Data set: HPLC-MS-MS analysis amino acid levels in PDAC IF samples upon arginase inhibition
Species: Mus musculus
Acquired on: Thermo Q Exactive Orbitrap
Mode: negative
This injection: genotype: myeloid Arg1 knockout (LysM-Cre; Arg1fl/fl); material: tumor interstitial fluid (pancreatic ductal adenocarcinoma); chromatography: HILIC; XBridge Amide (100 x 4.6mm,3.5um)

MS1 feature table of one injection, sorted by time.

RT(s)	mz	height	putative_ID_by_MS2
449	223.0822	2.1e6
449	89.0027	1.0e6
449	130.0510	9.2e5	C5H8NO3-
449	253.0928	8.7e5
449	112.9856	7.5e5
449	160.0615	6.6e5
452	89.0247	2.6e8
452	130.0874	1.9e7
452	142.9752	1.7e6
454	137.1045	1.4e7
454	60.0172	1.4e6
454	263.0407	6.0e5
455	127.0013	3.4e6
457	116.0353	1.6e6
457	137.0357	1.1e6
460	256.0594	3.1e6
460	258.0748	1.3e6
461	141.0170	1.5e7
461	154.0577	9.6e6
461	156.9909	7.5e6
461	148.0439	5.7e6
461	90.0279	4.9e6
461	119.0350	4.3e6
461	173.0092	2.3e6
461	155.0018	1.0e6
461	131.0350	8.5e5
461	281.0513	6.9e5
462	217.0030	2.1e6
462	187.0379	9.7e5
464	75.0089	5.0e6
464	151.0612	1.2e6
464	176.0929	6.6e5
465	75.0089	5.4e6
467	146.0459	4.1e6
468	89.0247	1.2e8
470	128.0354	3.7e7
470	320.0626	8.3e5
470	302.0519	7.3e5
470	134.0492	6.2e5
474	190.0939	5.0e6
474	180.0667	3.5e6
474	146.0823	6.4e5
475	116.0717	2.8e7
475	145.0143	5.9e5
476	122.0856	1.2e7
476	123.9694	6.0e5
479	79.9572	1.7e6
481	124.0073	3.0e8
481	249.0220	1.5e7
481	125.0106	6.4e6
481	105.0193	4.8e6
481	125.0068	1.7e6
481	111.0200	1.2e6
481	88.0407	1.1e6
481	286.9779	9.6e5
481	206.0104	7.2e5
481	271.0038	7.2e5
481	287.0520	5.8e5
482	79.9573	1.6e6
482	165.0194	1.3e6
482	222.1347	1.1e6
484	89.0247	8.4e7
485	120.0699	3.4e6
485	300.0395	1.5e6
485	316.0345	1.0e6
486	175.0248	4.5e7
486	135.0300	2.1e7
486	121.0295	7.7e5
486	327.0571	7.3e5
486	226.0124	5.8e5
488	226.9964	8.4e6
488	60.0171	2.9e6
488	208.9858	1.9e6
488	142.9986	1.8e6
488	173.0092	1.8e6
488	99.0086	1.3e6
488	111.0088	7.1e5
489	114.0561	1.6e7
489	120.0699	6.2e6
489	117.0194	1.7e6
489	245.0431	1.6e6
489	65.0145	1.1e6
489	210.9828	7.1e5
489	233.0302	5.7e5
491	131.0350	5.6e6
491	181.0718	2.3e6
491	304.0709	1.1e6
491	217.0482	1.0e6
491	321.0465	9.6e5
492	60.0171	3.3e6
495	89.0247	7.5e7
495	129.0194	7.1e7
495	85.0299	1.7e7
495	167.0211	1.1e7
495	125.0179	3.2e6
495	228.0812	1.3e6
495	309.0828	1.1e6
496	161.0456	1.0e7
496	73.0296	9.2e5
498	179.0562	4.9e7
498	215.0328	3.7e7
498	239.0772	1.2e7
498	119.0350	9.5e6
498	113.0245	6.7e6
498	71.0139	5.3e6
498	143.0350	4.7e6
498	128.0354	2.5e6	C5H6NO3-
498	87.0090	2.3e6
498	269.0877	1.7e6
498	149.0455	1.2e6
498	225.0615	9.5e5
499	101.0243	9.0e6
499	191.0198	6.0e6
499	115.0037	2.9e6
499	367.1055	1.5e6
499	165.0405	1.4e6
499	295.0671	1.2e6
499	242.0517	6.7e5
501	65.0145	1.5e6
502	195.0510	2.0e7
502	87.0091	2.2e6
502	297.0828	7.0e5
504	73.0296	6.9e6
504	99.0087	1.5e6
504	117.0149	6.6e5
505	88.0407	3.0e6
505	60.0171	2.9e6
506	117.0193	9.7e7
506	89.0247	5.8e7
506	103.0036	7.9e5
508	88.0407	1.8e7
508	141.0170	1.1e7
509	108.0125	1.7e6
511	89.0246	5.4e7
511	147.0299	1.3e7
511	174.0409	6.1e6
511	130.0511	2.3e6	C5H8NO3-
511	75.0089	5.9e5
512	61.9882	1.3e6
512	220.1189	9.0e5
514	88.0407	4.0e7
514	92.0476	3.5e6
514	60.0171	2.9e6
515	130.0623	1.2e7
518	111.0088	1.1e6
518	306.0766	9.1e5
518	387.1653	7.9e5
519	173.0092	1.5e7
519	118.0510	1.2e7
519	123.0615	7.0e6
519	85.0299	1.8e6
519	133.0184	1.1e6
519	292.0722	7.0e5
519	324.0938	6.6e5
521	316.1168	1.5e7
521	74.0248	5.4e6
521	60.0171	3.5e6
521	242.0798	2.9e6
522	133.0142	1.9e8
522	403.1491	2.8e6
522	102.0559	1.7e6
522	71.0139	1.4e6
524	146.0459	9.6e7	C5H9NO4 [M-H]-
524	128.0354	1.6e7
524	115.0037	9.7e6
524	152.0597	5.4e6
525	112.0516	1.4e6
527	133.0090	1.2e6
529	89.0246	4.4e7
529	74.0249	2.2e7
529	77.0287	1.5e6
531	132.0303	4.4e7	C4H7NO4 [M-H]-
531	137.0406	5.4e6
531	160.0615	1.7e6
532	145.0619	4.4e7
532	127.0514	5.6e6
532	109.0407	6.2e5
534	214.0486	1.4e7
534	60.0171	3.1e6
535	346.0561	1.5e6
535	108.0423	8.2e5
535	133.0099	6.3e5
538	104.0352	5.5e6
538	283.2642	1.1e6
539	255.2329	7.6e5
541	171.0065	1.1e7
541	131.0463	5.3e6
541	175.0248	8.0e5
542	179.1052	1.6e7
542	136.0993	8.1e6
542	88.0407	4.6e6
542	108.0424	3.1e6
542	174.0885	2.1e6
542	168.9908	1.1e6
542	131.0827	1.0e6
544	96.9695	1.0e6
544	61.9882	1.0e6
547	60.0171	3.2e6
547	155.0018	1.9e6
548	61.0180	2.1e6
